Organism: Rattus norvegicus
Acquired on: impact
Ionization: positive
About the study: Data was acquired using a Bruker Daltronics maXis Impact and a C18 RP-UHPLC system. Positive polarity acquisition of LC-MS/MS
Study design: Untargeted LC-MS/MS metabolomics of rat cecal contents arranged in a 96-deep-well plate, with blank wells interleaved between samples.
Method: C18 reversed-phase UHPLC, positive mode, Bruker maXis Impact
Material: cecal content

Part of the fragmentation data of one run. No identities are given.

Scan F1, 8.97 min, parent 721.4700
721.473 : 100 | 175.134 : 11 | 117.092 : 10 | 447.294 : 9 | 311.292 : 9 | 87.043 : 8 | 670.443 : 7 | 184.073 : 7 | 389.249 : 7 | 103.040 : 6 | 339.331 : 6 | 665.409 : 5 | 607.381 : 5 | 549.318 : 5 | 161.079 : 5 | 433.250 : 4

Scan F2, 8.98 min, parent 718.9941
175.133 : 100 | 117.090 : 90 | 157.124 : 82 | 607.370 : 56 | 447.295 : 51 | 103.039 : 49 | 184.076 : 46 | 108.086 : 40 | 670.451 : 39 | 99.080 : 34 | 233.179 : 33 | 715.473 : 28 | 433.235 : 26

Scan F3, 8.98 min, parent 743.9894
743.988 : 100 | 117.091 : 14 | 175.135 : 12 | 593.352 : 11 | 309.281 : 10 | 87.045 : 9 | 651.413 : 8 | 371.243 : 7 | 233.178 : 7 | 103.039 : 7 | 176.135 : 7 | 505.343 : 7 | 215.158 : 6 | 389.243 : 6 | 99.081 : 6 | 692.449 : 6 | 535.300 : 6 | 331.215 : 5

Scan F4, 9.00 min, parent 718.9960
175.133 : 100 | 670.461 : 63 | 491.283 : 60 | 117.089 : 49 | 99.082 : 44 | 157.123 : 43 | 103.038 : 40 | 291.217 : 30 | 549.325 : 27 | 389.219 : 27 | 389.255 : 26 | 186.124 : 26 | 177.116 : 25 | 375.191 : 25

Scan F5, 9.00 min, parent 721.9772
721.977 : 100 | 117.090 : 17 | 87.042 : 10 | 157.121 : 10 | 233.172 : 10 | 339.328 : 10 | 389.246 : 9 | 175.133 : 9 | 311.294 : 8 | 375.200 : 8 | 103.038 : 7 | 184.068 : 7 | 447.251 : 7 | 137.106 : 7 | 491.279 : 7 | 549.332 : 6 | 665.409 : 6 | 670.425 : 6 | 433.241 : 5 | 331.208 : 5 | 131.068 : 5

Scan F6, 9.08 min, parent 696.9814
117.089 : 100 | 175.133 : 79 | 233.172 : 52 | 117.055 : 49 | 186.107 : 49 | 621.383 : 40 | 505.337 : 39 | 115.075 : 37 | 331.218 : 34

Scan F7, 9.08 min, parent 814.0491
184.072 : 100 | 117.090 : 27 | 115.075 : 24 | 103.038 : 23 | 810.535 : 22 | 186.127 : 20 | 175.134 : 19 | 108.086 : 16 | 99.082 : 15 | 165.084 : 15 | 331.209 : 14 | 505.335 : 13 | 681.401 : 12 | 447.253 : 11 | 273.169 : 11 | 157.124 : 10 | 173.119 : 10

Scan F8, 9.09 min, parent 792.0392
175.132 : 100 | 117.091 : 79 | 157.125 : 56 | 605.547 : 41 | 233.176 : 35 | 177.117 : 33 | 103.040 : 32 | 215.139 : 27

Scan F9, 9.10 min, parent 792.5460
175.133 : 100 | 233.173 : 96 | 117.090 : 94 | 103.039 : 76 | 157.124 : 66 | 87.045 : 58 | 579.339 : 51 | 605.554 : 44 | 108.085 : 43 | 133.087 : 41 | 389.253 : 40 | 535.305 : 37 | 709.467 : 36 | 790.486 : 35 | 117.057 : 33 | 563.335 : 32 | 115.075 : 32 | 371.239 : 31

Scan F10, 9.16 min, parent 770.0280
117.091 : 100 | 233.171 : 98 | 175.132 : 93 | 115.077 : 65 | 103.039 : 62 | 768.469 : 58 | 505.329 : 58 | 767.497 : 46 | 205.144 : 42 | 447.296 : 41 | 233.138 : 41 | 535.319 : 40 | 651.395 : 39 | 593.355 : 39

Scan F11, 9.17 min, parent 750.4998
750.492 : 100 | 117.091 : 15 | 747.815 : 10 | 175.134 : 9 | 665.416 : 8 | 747.480 : 8 | 157.121 : 7 | 103.037 : 7 | 186.122 : 6 | 491.284 : 6 | 157.103 : 6 | 748.831 : 5 | 607.356 : 5 | 81.031 : 5 | 131.076 : 5 | 433.239 : 5 | 403.232 : 4 | 137.107 : 4 | 748.145 : 4 | 447.289 : 4 | 115.078 : 4 | 621.417 : 4

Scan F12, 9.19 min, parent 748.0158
117.090 : 100 | 233.174 : 93 | 175.133 : 81 | 157.103 : 77 | 433.242 : 68 | 447.291 : 53 | 179.100 : 53 | 137.108 : 50 | 99.078 : 42 | 103.035 : 41 | 144.078 : 41 | 491.277 : 40 | 744.427 : 36 | 108.085 : 35

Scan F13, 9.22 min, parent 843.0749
175.131 : 100 | 117.090 : 88 | 99.082 : 83 | 157.122 : 71 | 839.546 : 52 | 115.076 : 45 | 841.510 : 39 | 549.336 : 34 | 133.084 : 28 | 233.173 : 28 | 103.037 : 27 | 661.617 : 27 | 737.486 : 26 | 137.109 : 25 | 161.119 : 25 | 361.178 : 25 | 840.545 : 25 | 535.315 : 25

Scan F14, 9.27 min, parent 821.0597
117.091 : 100 | 175.132 : 42 | 389.209 : 40 | 233.176 : 32 | 607.363 : 31 | 99.080 : 31 | 115.078 : 31 | 87.043 : 27 | 621.378 : 27 | 535.297 : 25 | 101.095 : 24 | 447.284 : 24 | 819.516 : 23 | 103.038 : 23 | 521.292 : 23 | 389.252 : 23 | 175.098 : 21 | 291.210 : 21 | 108.079 : 21 | 157.124 : 21 | 818.029 : 20 | 375.200 : 19 | 433.271 : 18

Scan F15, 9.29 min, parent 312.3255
312.324 : 100 | 88.076 : 12

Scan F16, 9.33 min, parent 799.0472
117.090 : 100 | 99.081 : 86 | 175.135 : 82 | 795.535 : 71 | 87.045 : 49 | 797.507 : 44 | 157.123 : 42 | 118.095 : 41 | 103.039 : 39 | 186.107 : 33 | 244.165 : 33 | 117.056 : 33 | 781.478 : 32 | 133.085 : 32 | 291.213 : 27 | 535.331 : 26 | 115.071 : 26 | 147.065 : 26 | 593.368 : 26 | 796.508 : 26

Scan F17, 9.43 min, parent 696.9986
117.091 : 100 | 447.291 : 67 | 389.245 : 50 | 621.412 : 46 | 693.450 : 43 | 679.460 : 40 | 233.172 : 39 | 115.074 : 39 | 157.121 : 38 | 563.380 : 37 | 448.293 : 34 | 694.120 : 33 | 133.086 : 32 | 505.327 : 32 | 87.045 : 30 | 99.080 : 29 | 175.134 : 29 | 186.121 : 28 | 311.293 : 27 | 564.374 : 23 | 331.204 : 20 | 313.197 : 20 | 693.796 : 19 | 89.060 : 19 | 694.442 : 18 | 118.095 : 16 | 545.365 : 15 | 429.290 : 15 | 432.252 : 14 | 291.208 : 14

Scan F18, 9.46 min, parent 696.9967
693.783 : 100 | 694.116 : 78 | 693.451 : 71 | 117.090 : 61 | 175.134 : 43 | 389.249 : 33 | 115.077 : 29 | 505.331 : 29 | 694.450 : 28 | 157.105 : 24 | 233.176 : 24 | 99.078 : 24 | 157.121 : 24 | 621.408 : 23 | 679.451 : 23 | 563.372 : 23 | 313.196 : 21 | 447.293 : 21 | 311.292 : 20 | 694.780 : 20 | 133.087 : 19 | 331.206 : 15 | 87.043 : 14 | 89.058 : 13 | 140.069 : 12 | 371.244 : 12 | 564.367 : 11 | 506.349 : 11 | 217.111 : 11 | 177.113 : 10 | 137.105 : 10

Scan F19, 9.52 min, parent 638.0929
87.044 : 100 | 635.149 : 86 | 177.116 : 69 | 175.133 : 65 | 115.074 : 56 | 117.090 : 56 | 477.266 : 55 | 634.734 : 55 | 133.086 : 53 | 233.174 : 52 | 635.399 : 50 | 433.236 : 41 | 103.038 : 40 | 432.257 : 34 | 157.122 : 31 | 405.245 : 30 | 636.139 : 30 | 395.250 : 28 | 388.247 : 28 | 615.731 : 26 | 635.072 : 26 | 491.280 : 26 | 81.069 : 26 | 191.123 : 25 | 419.228 : 25 | 535.352 : 25 | 617.407 : 25 | 467.290 : 25 | 490.298 : 25 | 207.120 : 24 | 609.333 : 24

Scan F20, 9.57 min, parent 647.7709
177.110 : 100 | 117.089 : 95 | 645.094 : 86 | 175.136 : 60 | 639.385 : 60 | 103.037 : 59 | 115.078 : 57 | 593.382 : 57 | 637.400 : 57 | 449.265 : 56 | 645.418 : 56 | 157.120 : 55 | 133.084 : 53 | 463.288 : 51 | 87.043 : 50 | 439.782 : 48 | 644.751 : 48 | 477.302 : 46 | 579.368 : 45 | 319.174 : 43 | 405.240 : 43 | 507.306 : 42 | 421.246 : 41 | 396.245 : 39 | 446.284 : 39 | 521.325 : 39 | 347.201 : 38 | 623.391 : 36 | 518.333 : 35 | 595.363 : 35 | 433.256 : 35 | 487.317 : 35 | 493.286 : 35 | 424.246 : 34

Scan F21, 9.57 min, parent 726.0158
175.133 : 100 | 117.090 : 62 | 389.250 : 57 | 447.290 : 53 | 505.330 : 48 | 157.122 : 41 | 233.176 : 39 | 621.417 : 39 | 722.802 : 37 | 563.374 : 37 | 723.132 : 36 | 448.295 : 30 | 679.459 : 30 | 311.293 : 29 | 186.126 : 23 | 99.079 : 21 | 87.044 : 20 | 561.362 : 20 | 115.074 : 18 | 564.381 : 18 | 339.325 : 17 | 371.238 : 16 | 108.083 : 15 | 81.030 : 15 | 595.351 : 15 | 176.135 : 14 | 215.155 : 13 | 331.207 : 13 | 429.275 : 13 | 723.473 : 12 | 313.196 : 12 | 291.218 : 12 | 159.135 : 12 | 722.462 : 12 | 421.237 : 11 | 177.115 : 11

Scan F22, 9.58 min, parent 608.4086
117.090 : 100 | 605.375 : 43 | 175.135 : 42 | 133.085 : 41 | 449.264 : 39 | 115.075 : 38 | 157.124 : 36 | 535.312 : 36 | 563.346 : 36 | 497.306 : 35 | 606.376 : 33 | 166.128 : 31 | 447.288 : 29 | 299.139 : 29 | 184.891 : 28 | 361.218 : 28

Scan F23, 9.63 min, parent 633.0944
117.092 : 100 | 175.131 : 92 | 133.083 : 72 | 87.042 : 71 | 157.121 : 70 | 630.075 : 70 | 99.079 : 65 | 630.406 : 62 | 357.071 : 52 | 103.038 : 50 | 491.310 : 48 | 623.395 : 47 | 391.229 : 46 | 447.293 : 44 | 89.058 : 43 | 355.067 : 43 | 223.060 : 40 | 449.277 : 39 | 389.246 : 38 | 233.170 : 38 | 477.300 : 38 | 377.219 : 34 | 489.312 : 34 | 595.368 : 33 | 117.054 : 32 | 407.222 : 32 | 363.192 : 31 | 147.102 : 31 | 417.762 : 29 | 101.096 : 29 | 118.095 : 29 | 405.250 : 29 | 579.370 : 29 | 347.165 : 28 | 299.060 : 28 | 507.302 : 28

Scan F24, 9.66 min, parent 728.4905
728.491 : 100 | 389.244 : 11 | 505.325 : 9 | 563.372 : 8 | 175.132 : 8 | 117.090 : 8 | 447.286 : 8 | 621.410 : 7 | 99.079 : 5 | 186.122 : 5 | 157.121 : 5 | 679.451 : 4 | 157.103 : 4 | 331.207 : 4 | 133.084 : 4 | 233.173 : 4 | 115.074 : 4 | 448.292 : 4 | 506.332 : 3 | 371.238 : 3 | 726.794 : 3 | 144.075 : 3 | 393.209 : 3 | 680.458 : 2 | 81.030 : 2 | 390.248 : 2 | 564.372 : 2 | 425.258 : 2 | 215.142 : 2 | 681.423 : 2 | 439.278 : 2 | 118.094 : 2 | 313.197 : 2 | 255.154 : 2

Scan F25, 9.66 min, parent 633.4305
175.132 : 100 | 133.085 : 87 | 117.090 : 83 | 563.363 : 73 | 447.286 : 69 | 630.401 : 65 | 505.319 : 61 | 629.742 : 58 | 157.121 : 52 | 621.406 : 52 | 115.073 : 49 | 89.059 : 48 | 99.079 : 48 | 630.068 : 46 | 313.196 : 42 | 389.245 : 40 | 371.233 : 40 | 581.342 : 39 | 433.269 : 39 | 491.319 : 34 | 103.038 : 34 | 375.233 : 31 | 407.222 : 31 | 421.232 : 30 | 361.216 : 28 | 81.030 : 28 | 490.311 : 28 | 465.276 : 28 | 491.278 : 28

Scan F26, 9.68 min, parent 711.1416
175.131 : 100 | 117.089 : 94 | 133.087 : 47 | 157.121 : 43 | 87.043 : 42 | 99.078 : 41 | 177.112 : 40 | 405.242 : 37 | 115.074 : 32 | 535.339 : 31 | 233.172 : 28 | 166.085 : 28 | 621.416 : 26 | 708.468 : 25 | 419.258 : 24 | 377.209 : 24 | 593.378 : 24 | 144.075 : 24 | 433.271 : 24 | 425.257 : 23 | 579.359 : 23 | 507.305 : 22 | 305.157 : 21 | 491.306 : 21 | 389.224 : 20 | 461.281 : 20 | 447.290 : 19 | 581.338 : 19 | 255.155 : 19 | 697.422 : 18 | 151.084 : 18 | 176.135 : 18 | 709.457 : 18 | 361.214 : 17 | 393.202 : 17 | 683.416 : 17

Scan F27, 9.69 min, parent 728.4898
728.490 : 100 | 447.288 : 11 | 175.132 : 8 | 389.247 : 8 | 133.085 : 6 | 563.370 : 6 | 505.329 : 6 | 99.079 : 6 | 679.450 : 5 | 233.171 : 5 | 117.091 : 5 | 144.076 : 4 | 621.416 : 4 | 186.122 : 4 | 157.102 : 3 | 115.075 : 3 | 371.233 : 3 | 726.776 : 3 | 668.773 : 3 | 673.440 : 3 | 177.111 : 3 | 331.199 : 2 | 680.453 : 2 | 665.428 : 2 | 674.097 : 2 | 445.271 : 2 | 487.322 : 2 | 726.436 : 2 | 339.318 : 2 | 103.073 : 2 | 387.234 : 2 | 188.102 : 2 | 666.474 : 2 | 564.359 : 2 | 503.300 : 2 | 166.091 : 2

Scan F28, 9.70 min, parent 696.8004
117.090 : 100 | 133.084 : 79 | 175.132 : 68 | 99.079 : 56 | 115.073 : 47 | 177.111 : 35 | 233.174 : 35 | 89.058 : 34 | 505.319 : 34 | 447.278 : 32 | 157.121 : 30 | 681.427 : 28 | 87.043 : 27 | 449.269 : 24 | 651.419 : 22 | 609.369 : 21 | 667.415 : 21 | 565.346 : 20 | 563.358 : 20 | 144.079 : 20 | 389.243 : 20 | 693.796 : 19 | 623.388 : 19 | 693.447 : 18 | 108.084 : 18 | 477.302 : 17 | 363.198 : 17 | 377.210 : 17 | 679.451 : 17 | 215.163 : 17 | 419.255 : 17 | 549.358 : 17 | 537.312 : 17 | 639.385 : 16 | 479.278 : 15 | 374.223 : 14

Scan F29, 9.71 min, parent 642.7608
639.411 : 100 | 117.090 : 85 | 103.038 : 67 | 175.132 : 64 | 640.405 : 56 | 639.737 : 56 | 87.043 : 55 | 99.082 : 53 | 620.402 : 52 | 419.223 : 52 | 177.112 : 51 | 233.173 : 50 | 551.337 : 49 | 447.289 : 48 | 640.066 : 48 | 115.073 : 47 | 157.120 : 46 | 505.308 : 44 | 579.368 : 43 | 620.079 : 39 | 433.274 : 38 | 108.085 : 37 | 640.912 : 36 | 133.084 : 35 | 435.250 : 35 | 391.190 : 34 | 620.732 : 33 | 607.377 : 33 | 117.050 : 33 | 477.256 : 32 | 593.385 : 30 | 563.336 : 30 | 197.116 : 30 | 469.282 : 30 | 621.367 : 29 | 215.154 : 29

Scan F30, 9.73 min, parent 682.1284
117.090 : 100 | 133.085 : 65 | 175.132 : 65 | 679.447 : 55 | 157.121 : 35 | 151.085 : 32 | 115.074 : 31 | 87.043 : 31 | 233.174 : 28 | 89.059 : 27 | 637.404 : 26 | 99.078 : 25 | 177.112 : 25 | 651.417 : 25 | 667.406 : 23 | 639.384 : 21 | 396.247 : 20 | 679.106 : 20 | 417.254 : 20 | 447.281 : 19 | 391.227 : 19 | 435.250 : 19 | 447.256 : 19 | 377.215 : 18 | 653.403 : 18 | 425.255 : 18 | 526.336 : 18 | 349.183 : 18 | 347.199 : 17 | 678.771 : 17 | 363.191 : 17 | 623.382 : 17 | 507.305 : 16

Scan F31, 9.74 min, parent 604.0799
447.289 : 100 | 117.089 : 98 | 505.320 : 68 | 133.084 : 68 | 389.245 : 66 | 377.209 : 57 | 175.133 : 49 | 435.256 : 46 | 177.111 : 44 | 491.310 : 43 | 563.372 : 41 | 151.083 : 40 | 233.172 : 40 | 331.200 : 39 | 461.283 : 38 | 375.231 : 34 | 438.780 : 34 | 319.173 : 33 | 157.106 : 30 | 490.804 : 30 | 197.010 : 30 | 371.235 : 29 | 99.079 : 27 | 108.086 : 27 | 551.335 : 26 | 255.156 : 26 | 419.256 : 25 | 373.232 : 24

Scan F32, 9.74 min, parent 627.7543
117.091 : 100 | 355.067 : 95 | 299.059 : 87 | 223.062 : 83 | 133.085 : 65 | 624.725 : 62 | 157.122 : 61 | 103.038 : 58 | 115.076 : 58 | 605.729 : 56 | 625.038 : 53 | 99.080 : 51 | 447.254 : 50 | 380.227 : 49 | 418.254 : 48 | 625.080 : 48 | 535.309 : 48 | 625.395 : 46 | 606.058 : 43 | 605.403 : 41 | 593.370 : 41 | 563.329 : 40 | 175.132 : 38 | 623.379 : 37 | 477.295 : 36 | 89.060 : 36 | 624.388 : 36 | 624.035 : 35 | 468.289 : 35 | 177.110 : 35 | 361.215 : 35 | 389.244 : 34 | 405.241 : 34 | 449.233 : 33 | 549.318 : 33 | 417.256 : 32

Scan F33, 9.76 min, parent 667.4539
133.085 : 100 | 175.131 : 91 | 117.090 : 87 | 99.080 : 68 | 157.122 : 67 | 89.058 : 58 | 664.433 : 48 | 521.328 : 45 | 233.173 : 45 | 664.088 : 44 | 377.213 : 41 | 347.201 : 41 | 115.074 : 40 | 405.240 : 40 | 461.284 : 35 | 103.039 : 34 | 447.259 : 34 | 419.257 : 33 | 637.409 : 33 | 507.306 : 32 | 653.404 : 32 | 177.113 : 31 | 477.297 : 31 | 623.392 : 31 | 535.335 : 31 | 87.043 : 29 | 593.385 : 29 | 81.031 : 28 | 579.359 : 27 | 551.334 : 27 | 609.378 : 27 | 664.776 : 27 | 410.254 : 27 | 191.127 : 26

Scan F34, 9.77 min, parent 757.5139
757.514 : 100 | 117.091 : 14 | 175.132 : 10 | 447.291 : 9 | 505.330 : 8 | 186.124 : 7 | 563.371 : 7 | 621.414 : 6 | 157.121 : 6 | 389.249 : 6 | 755.177 : 5 | 99.079 : 5 | 157.105 : 4 | 115.075 : 4 | 737.495 : 4 | 233.173 : 4 | 133.085 : 3 | 679.459 : 3 | 754.854 : 3 | 755.509 : 3 | 215.144 : 3 | 313.196 : 3 | 622.426 : 3 | 166.088 : 2 | 564.374 : 2 | 244.160 : 2 | 393.207 : 2 | 738.505 : 2 | 755.846 : 2 | 448.298 : 2 | 291.211 : 2 | 741.455 : 2 | 523.305 : 2 | 197.114 : 2 | 331.207 : 2 | 754.518 : 2

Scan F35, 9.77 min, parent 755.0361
117.090 : 100 | 175.132 : 82 | 447.289 : 63 | 505.328 : 58 | 563.371 : 54 | 233.174 : 49 | 186.122 : 36 | 621.417 : 36 | 389.247 : 35 | 157.102 : 31 | 157.121 : 28 | 99.080 : 27 | 679.453 : 25 | 115.075 : 23 | 564.375 : 22 | 215.143 : 22 | 313.196 : 21 | 331.207 : 20 | 87.043 : 19 | 737.490 : 17 | 680.460 : 16 | 698.118 : 16 | 133.085 : 16 | 108.085 : 15 | 698.455 : 15 | 622.418 : 15 | 751.818 : 14 | 506.332 : 14 | 619.415 : 13 | 176.136 : 13 | 751.489 : 12 | 752.152 : 12 | 291.215 : 12 | 137.106 : 12 | 371.237 : 12 | 448.292 : 12

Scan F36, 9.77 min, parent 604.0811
117.091 : 100 | 447.290 : 95 | 505.337 : 64 | 175.130 : 55 | 157.123 : 48 | 389.249 : 46 | 600.720 : 42 | 601.463 : 38 | 551.332 : 36 | 115.074 : 33 | 233.172 : 33 | 601.057 : 31 | 313.198 : 30 | 432.267 : 27 | 563.365 : 27 | 99.078 : 27 | 151.084 : 27 | 448.294 : 27 | 602.465 : 27 | 581.034 : 26 | 133.082 : 25 | 291.213 : 25 | 345.200 : 25 | 403.244 : 24 | 493.287 : 23 | 429.281 : 21 | 402.759 : 20 | 342.226 : 20 | 351.220 : 20 | 375.231 : 20 | 273.163 : 20 | 419.255 : 20

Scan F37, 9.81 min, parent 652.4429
117.091 : 100 | 175.133 : 93 | 99.080 : 76 | 115.074 : 65 | 649.417 : 64 | 133.084 : 62 | 233.174 : 56 | 177.112 : 46 | 87.043 : 45 | 157.122 : 45 | 649.756 : 44 | 435.254 : 41 | 89.059 : 40 | 579.366 : 38 | 405.244 : 36 | 447.285 : 35 | 419.263 : 34 | 477.295 : 33 | 463.284 : 33 | 391.226 : 32 | 507.310 : 32 | 607.404 : 30 | 563.354 : 30 | 493.291 : 30 | 593.377 : 29 | 623.392 : 29 | 649.089 : 29 | 609.378 : 28 | 103.039 : 27 | 388.242 : 26 | 535.347 : 26 | 195.118 : 26 | 490.312 : 26 | 621.423 : 25 | 449.274 : 25

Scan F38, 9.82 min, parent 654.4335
654.430 : 100 | 133.084 : 10 | 117.090 : 9 | 175.132 : 8 | 115.076 : 6 | 157.121 : 6 | 389.247 : 5 | 637.406 : 5 | 87.044 : 5 | 419.260 : 4 | 651.420 : 4 | 89.056 : 4 | 363.198 : 4 | 433.276 : 4 | 177.112 : 4 | 99.080 : 4 | 623.393 : 4 | 505.320 : 4 | 579.365 : 4 | 447.282 : 4 | 490.312 : 4 | 563.370 : 4 | 108.083 : 3 | 405.243 : 3 | 233.174 : 3 | 463.252 : 3 | 389.212 : 3 | 446.274 : 3 | 103.038 : 3 | 375.237 : 3

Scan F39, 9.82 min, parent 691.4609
669.443 : 100 | 117.090 : 99 | 175.132 : 95 | 133.085 : 87 | 115.074 : 83 | 103.038 : 71 | 688.098 : 67 | 157.122 : 64 | 668.769 : 64 | 233.173 : 64 | 679.443 : 58 | 87.044 : 57 | 669.109 : 51 | 621.406 : 51 | 563.369 : 50 | 99.080 : 48 | 691.455 : 44 | 505.327 : 43 | 640.095 : 41 | 291.215 : 41 | 389.251 : 39 | 521.298 : 38 | 447.258 : 37 | 681.411 : 35 | 481.259 : 34 | 433.228 : 33 | 665.421 : 33 | 639.759 : 32 | 137.108 : 31 | 197.111 : 31 | 607.364 : 31 | 688.785 : 31 | 446.276 : 29 | 147.064 : 29 | 689.462 : 29 | 507.271 : 28

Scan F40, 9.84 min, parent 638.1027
117.090 : 100 | 175.131 : 81 | 133.085 : 74 | 87.043 : 57 | 89.059 : 48 | 115.074 : 41 | 635.408 : 41 | 99.080 : 40 | 391.234 : 40 | 593.381 : 39 | 463.285 : 38 | 157.123 : 38 | 635.909 : 38 | 634.745 : 36 | 521.336 : 35 | 635.085 : 32 | 535.339 : 32 | 504.318 : 31 | 505.334 : 31 | 81.031 : 30 | 433.278 : 29 | 579.361 : 29 | 468.293 : 27 | 623.395 : 27 | 347.208 : 25 | 477.296 : 24 | 103.038 : 23 | 447.289 : 23 | 373.232 : 23 | 405.244 : 22
